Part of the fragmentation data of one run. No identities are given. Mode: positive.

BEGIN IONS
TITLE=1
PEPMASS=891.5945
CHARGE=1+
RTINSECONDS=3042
631.7070 100
873.5879 94
831.6515 78
685.2333 55
832.6891 51
804.6215 48
667.3645 44
833.6989 40
855.7598 38
834.6119 36
507.5074 36
808.9384 34
869.9713 26
377.2830 25
625.5747 25
795.7133 25
788.8190 24
616.2510 23
END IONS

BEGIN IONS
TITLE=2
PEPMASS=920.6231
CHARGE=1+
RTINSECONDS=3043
902.9696 100
861.5925 39
899.7189 31
534.4375 27
862.8103 24
478.3239 23
605.6721 22
903.7367 21
339.2315 19
725.3761 18
758.7877 18
876.7084 16
326.3367 16
439.3002 16
636.1219 14
825.5850 14
562.6080 13
737.9454 13
END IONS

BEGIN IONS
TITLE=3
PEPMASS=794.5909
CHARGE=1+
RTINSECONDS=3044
611.4508 100
735.4515 37
184.0513 12
669.9590 7
614.7933 6
751.6459 5
612.3395 5
734.4410 5
566.6150 4
463.3977 3
540.0602 2
523.0950 2
616.7628 2
748.7968 2
511.1779 2
END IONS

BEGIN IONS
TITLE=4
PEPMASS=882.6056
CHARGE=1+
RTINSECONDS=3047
795.5703 100
184.0661 52
476.4259 40
601.6135 29
610.5995 29
622.7098 26
600.4915 18
823.5884 17
841.7668 17
802.8087 16
725.6348 16
793.6267 16
323.1050 15
741.9670 15
869.5117 14
203.1455 14
478.2744 14
283.1861 14
END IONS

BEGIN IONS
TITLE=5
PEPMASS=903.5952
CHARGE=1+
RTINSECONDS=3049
643.6785 100
885.6646 94
843.5183 63
821.5979 60
667.3055 58
854.6346 47
886.6843 44
816.6281 41
470.2299 37
878.7880 36
639.6036 33
527.3105 32
621.3641 32
583.5763 31
797.7712 31
341.2667 30
859.5876 29
861.6322 27
END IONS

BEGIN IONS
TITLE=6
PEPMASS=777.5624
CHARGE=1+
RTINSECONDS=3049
184.0729 100
667.2375 23
185.0767 16
587.2694 10
186.0769 5
668.2329 4
191.0237 4
353.1844 2
END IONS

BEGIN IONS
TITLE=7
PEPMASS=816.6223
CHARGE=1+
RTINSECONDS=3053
760.5425 100
184.0674 56
718.4944 46
757.7311 41
633.6105 33
798.8315 29
662.7649 27
457.2042 24
789.3091 24
522.4453 22
458.3380 18
550.3411 17
491.5102 16
631.7438 14
478.4895 14
676.0717 14
773.7672 14
459.3736 13
END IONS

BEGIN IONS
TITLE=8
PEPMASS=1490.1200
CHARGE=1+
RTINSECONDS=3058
758.6192 100
732.6030 94
746.6611 15
772.7003 12
915.7710 6
941.6882 5
1431.1786 5
END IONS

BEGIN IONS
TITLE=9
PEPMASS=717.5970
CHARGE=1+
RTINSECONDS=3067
184.0518 100
699.6819 36
674.6863 16
657.5282 13
659.3326 13
671.0121 11
409.5004 11
698.2745 10
482.0037 7
186.1133 6
174.9319 6
536.5862 6
589.4160 5
292.3410 5
696.7678 5
605.7225 4
619.6293 4
319.2738 4
END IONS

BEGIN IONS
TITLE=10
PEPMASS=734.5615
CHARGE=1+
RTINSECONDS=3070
183.9898 100
184.9831 28
185.9846 11
482.4498 3
END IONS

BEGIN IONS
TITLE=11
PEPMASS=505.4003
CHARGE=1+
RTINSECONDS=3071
487.6690 100
496.8859 38
477.2761 34
488.4359 29
489.1078 20
213.1820 20
359.4212 12
265.2936 12
288.0514 12
445.4076 11
311.1721 11
492.3804 11
433.3583 11
431.2654 10
152.1496 9
413.3763 9
428.3369 8
446.3165 7
END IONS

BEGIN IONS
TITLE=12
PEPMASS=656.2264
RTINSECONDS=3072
607.1216 100
369.3313 43
237.0202 13
370.3449 7
371.1233 4
311.1256 2
269.2046 2
END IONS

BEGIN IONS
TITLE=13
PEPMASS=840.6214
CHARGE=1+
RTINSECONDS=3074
755.6527 100
655.6341 41
627.5988 32
822.6807 31
780.6821 31
781.7284 29
742.6566 27
823.6222 22
668.6594 15
753.6511 14
575.5929 12
476.3622 10
699.7236 9
782.6785 9
184.0221 8
654.7648 8
556.2163 7
831.0223 6
END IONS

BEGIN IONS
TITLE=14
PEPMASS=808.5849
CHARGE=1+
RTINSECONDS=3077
184.0908 100
749.5352 53
790.7329 17
525.3519 15
524.2188 15
575.5278 15
628.7531 15
625.6524 13
542.4353 12
685.6434 11
552.5154 11
723.3121 7
668.7642 7
635.7498 6
553.2881 6
275.2101 6
505.2371 6
222.2133 6
END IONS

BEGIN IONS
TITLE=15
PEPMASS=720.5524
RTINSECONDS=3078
184.0096 100
597.6141 35
677.6167 5
575.6063 4
538.6223 4
574.2740 3
501.5002 3
702.7534 2
535.9585 2
676.4408 2
482.4959 2
291.2515 2
651.1353 2
END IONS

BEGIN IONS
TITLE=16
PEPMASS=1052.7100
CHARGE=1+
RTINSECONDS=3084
780.6791 100
1035.7578 92
466.2516 32
729.0264 28
993.6967 24
824.6957 20
992.4946 19
808.7589 19
390.0536 18
1034.6158 18
723.2723 17
386.4086 17
418.7432 16
936.1970 14
896.5709 13
378.3289 12
751.6034 11
284.1226 11
END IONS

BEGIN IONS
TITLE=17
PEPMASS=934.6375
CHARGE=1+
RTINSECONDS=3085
874.6335 100
917.0039 68
286.9769 50
728.3152 47
875.8647 40
916.3809 33
749.3553 28
847.5178 27
794.4441 27
876.8546 25
925.5797 23
850.3701 21
802.8293 20
599.6925 20
892.8411 19
341.0591 17
737.0851 16
567.0822 16
END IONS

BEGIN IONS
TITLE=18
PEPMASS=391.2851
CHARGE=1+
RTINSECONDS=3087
149.0992 100
373.3607 96
279.1410 68
349.3946 27
195.2354 25
333.3849 20
331.3915 20
309.1751 19
291.2363 15
359.2395 14
197.1192 14
281.3226 10
165.2097 5
END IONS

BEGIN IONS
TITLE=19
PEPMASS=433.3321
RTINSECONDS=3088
98.9843 100
210.9498 29
208.9529 20
320.9183 5
149.0232 4
212.9468 4
322.9156 4
END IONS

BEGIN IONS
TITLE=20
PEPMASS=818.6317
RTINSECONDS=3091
759.5674 100
183.9995 79
800.8756 26
633.5492 18
758.8403 14
635.7555 14
720.6254 13
627.7003 10
547.5217 9
748.4547 9
605.7964 9
780.5328 9
611.7999 9
578.3485 8
731.4138 8
801.6971 7
760.5365 7
651.5632 7
END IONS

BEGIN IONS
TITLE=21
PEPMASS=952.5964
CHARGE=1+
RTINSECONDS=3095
692.5071 100
662.2452 25
854.3850 22
821.8020 21
935.8275 21
668.2055 21
892.6226 20
908.6647 19
813.4115 18
409.2622 17
629.7838 16
808.2429 14
781.4060 13
934.9313 13
916.6897 13
691.3938 12
302.9221 12
853.4696 11
END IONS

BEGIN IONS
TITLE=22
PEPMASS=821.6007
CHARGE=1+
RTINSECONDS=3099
184.0731 100
638.4276 68
185.0769 14
723.5350 11
765.3735 9
637.4283 8
631.5360 4
327.1739 4
442.9275 3
250.9252 3
616.8076 3
393.6569 3
181.8681 3
203.1388 3
437.9023 3
436.0999 3
560.9473 2
215.0191 2
END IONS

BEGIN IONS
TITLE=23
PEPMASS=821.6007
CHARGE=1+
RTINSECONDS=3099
638.5863 100
765.4263 31
639.5327 26
762.6074 15
637.4974 14
723.6434 14
766.4286 10
813.3604 10
722.4413 8
704.6001 6
198.8885 6
627.1778 6
701.7650 5
803.6888 5
806.6348 4
681.5573 4
522.2128 4
271.1708 4
END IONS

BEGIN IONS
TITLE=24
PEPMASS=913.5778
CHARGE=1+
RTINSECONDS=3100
653.5850 100
282.9340 65
631.6287 27
671.7080 6
654.2228 5
341.2941 3
629.3812 2
END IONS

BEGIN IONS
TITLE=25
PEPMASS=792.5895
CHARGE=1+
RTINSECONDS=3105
183.9643 100
612.7316 19
733.4659 8
694.6075 7
787.3711 6
774.6652 6
609.3871 6
719.6951 5
383.3877 4
599.8909 4
688.2662 3
630.4152 3
614.8442 2
END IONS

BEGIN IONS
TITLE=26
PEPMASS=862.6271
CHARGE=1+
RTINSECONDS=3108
844.7362 100
575.5097 77
775.5061 63
780.5231 29
526.5094 28
826.8235 27
502.2523 24
803.8762 22
830.6232 21
457.7694 20
576.5706 19
588.6097 19
712.9415 19
822.3928 19
569.8510 19
571.1218 18
258.0942 18
563.7783 18
END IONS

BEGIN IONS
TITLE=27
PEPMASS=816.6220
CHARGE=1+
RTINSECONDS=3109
757.5450 100
184.0962 80
675.7576 73
631.6965 68
718.5261 55
798.8214 26
629.7181 25
528.4507 16
630.6758 14
771.4873 13
704.5610 12
662.5447 12
642.4932 11
610.8405 11
552.3887 9
799.9696 7
758.8789 7
756.3888 6
END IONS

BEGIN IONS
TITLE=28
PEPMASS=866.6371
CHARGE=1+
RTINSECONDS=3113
807.6737 100
781.6160 71
848.5316 43
482.4367 39
683.4926 35
184.0371 30
464.3488 28
325.1981 20
806.6765 19
526.7505 14
754.7017 13
582.3488 12
810.3688 12
820.7087 11
782.6433 10
637.6318 9
610.1170 9
849.4807 9
END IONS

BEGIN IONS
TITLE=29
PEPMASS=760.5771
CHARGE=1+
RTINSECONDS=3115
183.9953 100
185.0155 22
186.0085 11
END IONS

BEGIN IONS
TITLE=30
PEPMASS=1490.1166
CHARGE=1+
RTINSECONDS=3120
758.6332 100
732.6229 87
772.6545 14
746.6486 12
941.7418 8
1431.2698 6
915.7549 4
731.6822 3
733.5519 3
759.5533 3
784.7455 2
END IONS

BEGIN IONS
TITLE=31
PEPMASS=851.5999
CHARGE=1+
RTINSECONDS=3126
753.6490 100
792.8324 55
792.1483 32
666.6238 32
833.7123 24
764.6069 20
668.5007 17
789.5614 17
535.2226 16
834.7588 15
833.1006 14
591.5081 14
795.4868 11
507.7034 9
762.3683 9
750.6106 9
689.6174 8
679.5597 8
END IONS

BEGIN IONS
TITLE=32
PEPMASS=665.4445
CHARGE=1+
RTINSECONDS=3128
184.0732 100
665.4535 65
281.2475 53
309.2787 47
185.0766 18
325.1592 18
310.2829 17
282.2509 16
345.1871 11
327.1762 9
283.2632 8
297.1637 6
307.2651 5
343.1689 3
284.2686 2
383.2009 2
299.1824 2
471.4878 2
END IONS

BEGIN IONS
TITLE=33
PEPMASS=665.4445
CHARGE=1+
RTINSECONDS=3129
309.3021 100
281.3287 90
647.5847 42
310.3262 42
325.1717 33
621.6204 29
345.1899 27
648.5668 27
282.2856 26
308.6680 22
184.0252 20
307.2041 16
327.1746 14
609.6425 11
283.1619 10
469.2714 9
622.7178 8
605.2947 8
END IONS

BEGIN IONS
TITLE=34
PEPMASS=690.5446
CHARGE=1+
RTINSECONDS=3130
184.0282 100
480.4757 7
478.4953 5
520.5209 4
462.2714 4
592.4567 4
451.3035 3
334.3549 3
369.2808 3
616.5641 3
247.2399 2
END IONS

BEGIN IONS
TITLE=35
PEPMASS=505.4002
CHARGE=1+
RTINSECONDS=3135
487.5493 100
299.1027 20
447.4889 18
469.3902 18
496.8180 16
398.3525 15
373.7835 15
393.1400 13
429.4924 12
411.5054 12
229.1472 10
239.1326 10
412.1199 10
283.0958 8
449.4375 7
306.1749 7
488.4597 7
402.0865 6
END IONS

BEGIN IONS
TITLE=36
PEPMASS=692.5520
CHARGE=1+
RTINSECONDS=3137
184.0032 100
692.5549 45
184.9970 22
186.1233 7
451.3875 5
450.4695 3
392.3749 3
649.6464 2
353.3193 2
END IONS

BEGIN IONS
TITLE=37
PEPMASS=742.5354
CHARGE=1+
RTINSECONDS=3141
601.5887 100
183.9870 23
684.5630 20
683.3634 16
602.4037 5
729.6031 5
460.3811 3
524.4106 2
560.5612 2
END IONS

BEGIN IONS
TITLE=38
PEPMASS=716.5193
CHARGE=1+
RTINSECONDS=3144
575.5328 100
184.0494 37
576.7136 5
705.2312 4
699.3560 4
377.2440 4
185.0483 3
END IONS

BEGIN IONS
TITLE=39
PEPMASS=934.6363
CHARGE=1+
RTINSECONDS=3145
879.5392 100
878.6119 41
916.5986 33
877.5911 6
874.7683 4
692.3420 4
875.6812 4
904.9150 4
249.2364 4
736.5834 3
772.5760 3
898.0555 3
917.8143 3
360.3154 3
724.8373 3
804.4235 3
359.0154 3
508.5643 2
END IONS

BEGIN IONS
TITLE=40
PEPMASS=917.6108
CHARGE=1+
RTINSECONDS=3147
657.6965 100
899.1376 33
899.7823 32
882.7744 28
806.8589 27
858.6586 23
618.6498 22
780.6748 21
860.0800 20
755.5502 17
547.5920 16
552.3318 16
822.9056 16
854.6490 14
679.5801 14
716.7511 13
299.0859 13
830.7493 12
END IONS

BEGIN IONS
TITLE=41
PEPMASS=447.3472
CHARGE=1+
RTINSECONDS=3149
289.0747 100
141.0640 70
307.1697 31
85.0726 12
149.0246 4
END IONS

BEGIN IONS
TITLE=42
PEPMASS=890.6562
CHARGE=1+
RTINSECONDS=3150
835.5421 100
831.6261 65
872.8063 59
707.5853 25
803.7056 20
548.5301 16
830.4062 13
746.5774 11
705.6875 7
648.6250 7
566.5839 7
779.5945 7
550.2072 6
873.7336 6
875.0692 6
530.7867 5
626.0490 5
684.6261 5
END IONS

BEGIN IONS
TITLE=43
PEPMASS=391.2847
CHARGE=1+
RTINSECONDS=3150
181.1041 100
167.1102 61
279.2868 52
294.3278 45
327.3576 45
341.3620 43
265.2064 37
133.0169 27
END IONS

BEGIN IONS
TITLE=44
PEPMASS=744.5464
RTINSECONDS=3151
603.5574 100
184.0057 17
602.5682 15
601.5804 9
604.3859 2
END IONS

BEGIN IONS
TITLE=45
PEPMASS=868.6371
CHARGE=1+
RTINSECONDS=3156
183.9737 100
808.6083 72
850.6759 30
809.5624 19
601.5574 18
786.4349 16
810.4423 13
584.1439 11
781.5807 11
478.3697 10
454.2658 9
609.5657 9
586.3259 9
508.3609 8
306.0298 8
685.5889 8
640.6306 7
505.4274 7
END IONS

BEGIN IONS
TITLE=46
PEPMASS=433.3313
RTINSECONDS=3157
323.0660 100
377.1434 99
415.3030 92
321.0164 58
318.8562 49
346.8968 41
295.2941 28
279.2342 24
180.9545 22
344.1863 14
END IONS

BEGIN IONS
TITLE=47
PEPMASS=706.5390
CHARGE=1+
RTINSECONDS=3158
184.0118 100
185.0552 15
689.6836 2
END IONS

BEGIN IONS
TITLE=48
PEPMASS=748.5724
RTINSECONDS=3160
183.9894 100
184.9799 19
364.2894 13
185.8707 5
624.3936 3
385.2206 3
730.8242 3
END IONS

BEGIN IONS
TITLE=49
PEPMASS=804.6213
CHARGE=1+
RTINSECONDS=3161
745.5779 100
663.5514 47
761.6008 34
524.3286 25
184.1062 22
708.4984 21
621.6269 20
460.3613 16
792.3464 14
468.3713 13
800.4373 11
679.6835 11
659.1040 9
605.8759 8
696.5918 7
512.2699 6
362.3749 6
786.5820 4
END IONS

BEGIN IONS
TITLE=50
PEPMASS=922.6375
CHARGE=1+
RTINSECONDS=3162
904.8229 100
904.0581 65
863.8555 61
835.4884 61
662.5417 58
322.1238 53
738.2065 53
892.0133 53
554.3392 51
553.3815 42
864.7949 41
723.3146 37
583.4251 34
287.0977 30
617.5471 28
768.8848 27
664.5697 26
807.6405 23
END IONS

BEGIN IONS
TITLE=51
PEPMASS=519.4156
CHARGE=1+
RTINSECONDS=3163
284.1954 100
463.9793 47
504.2281 40
497.2331 39
237.2409 34
413.1347 30
501.0451 27
259.1711 20
END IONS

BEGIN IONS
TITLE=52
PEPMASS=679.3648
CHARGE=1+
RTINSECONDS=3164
184.0962 100
661.6171 67
662.4836 60
555.5757 58
533.5955 30
660.6454 25
623.5031 20
341.3861 15
388.1430 12
635.3320 11
185.0738 11
367.2778 11
629.7296 11
663.3894 10
281.2734 10
633.2919 9
551.2211 9
567.2791 8
END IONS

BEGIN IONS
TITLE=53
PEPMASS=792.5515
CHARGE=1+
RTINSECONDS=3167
651.6457 100
184.0455 53
607.7363 16
612.7532 9
630.6196 6
606.8862 5
694.5579 4
733.6248 4
185.0730 4
END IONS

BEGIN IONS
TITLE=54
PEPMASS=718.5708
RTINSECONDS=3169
184.0491 100
185.0533 27
491.1119 13
397.3572 12
700.8234 11
477.4398 8
409.3580 8
658.4843 7
186.0383 6
308.0208 6
688.5249 6
377.3601 5
699.9498 5
481.5288 5
438.7145 4
283.8403 4
525.3562 3
617.9579 3
END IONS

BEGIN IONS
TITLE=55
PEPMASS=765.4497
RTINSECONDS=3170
667.5337 100
721.6255 30
623.5961 17
705.6149 10
722.6025 5
624.5400 4
481.1925 4
641.5350 3
746.6017 3
184.0939 2
345.2585 2
482.3639 2
END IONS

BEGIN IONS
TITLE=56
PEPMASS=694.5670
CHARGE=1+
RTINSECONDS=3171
184.0731 100
185.0767 27
186.0774 12
125.0000 2
END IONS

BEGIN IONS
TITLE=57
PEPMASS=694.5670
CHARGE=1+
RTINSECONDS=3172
183.9912 100
185.0116 28
185.9874 16
694.5604 9
END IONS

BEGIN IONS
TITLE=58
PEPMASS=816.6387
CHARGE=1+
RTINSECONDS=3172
184.0483 100
550.5001 14
718.5944 12
757.5454 9
675.6500 5
773.4077 3
802.4365 2
446.2327 2
END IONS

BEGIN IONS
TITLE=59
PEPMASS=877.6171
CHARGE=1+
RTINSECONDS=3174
821.5038 100
692.7550 26
859.7393 23
779.8066 18
818.6838 16
773.7798 16
835.6683 15
817.7693 13
792.4854 10
617.8026 10
846.6971 9
369.9300 9
790.6582 8
677.4587 8
678.6870 8
703.6052 7
593.3651 7
464.3703 7
END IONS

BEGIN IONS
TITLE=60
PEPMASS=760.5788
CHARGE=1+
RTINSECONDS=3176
184.0183 100
185.0129 25
186.1079 9
495.2959 2
724.9736 2
733.8202 2
478.4164 2
280.9391 2
END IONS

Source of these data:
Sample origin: Homo sapiens
MS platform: LTQ Orbitrap Velos
Material: cultured lung cells, lipid extract
Extract: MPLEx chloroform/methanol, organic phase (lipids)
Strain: Calu-3
Method: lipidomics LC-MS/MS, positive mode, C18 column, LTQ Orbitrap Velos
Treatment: mock infection
Time: 0 h
Data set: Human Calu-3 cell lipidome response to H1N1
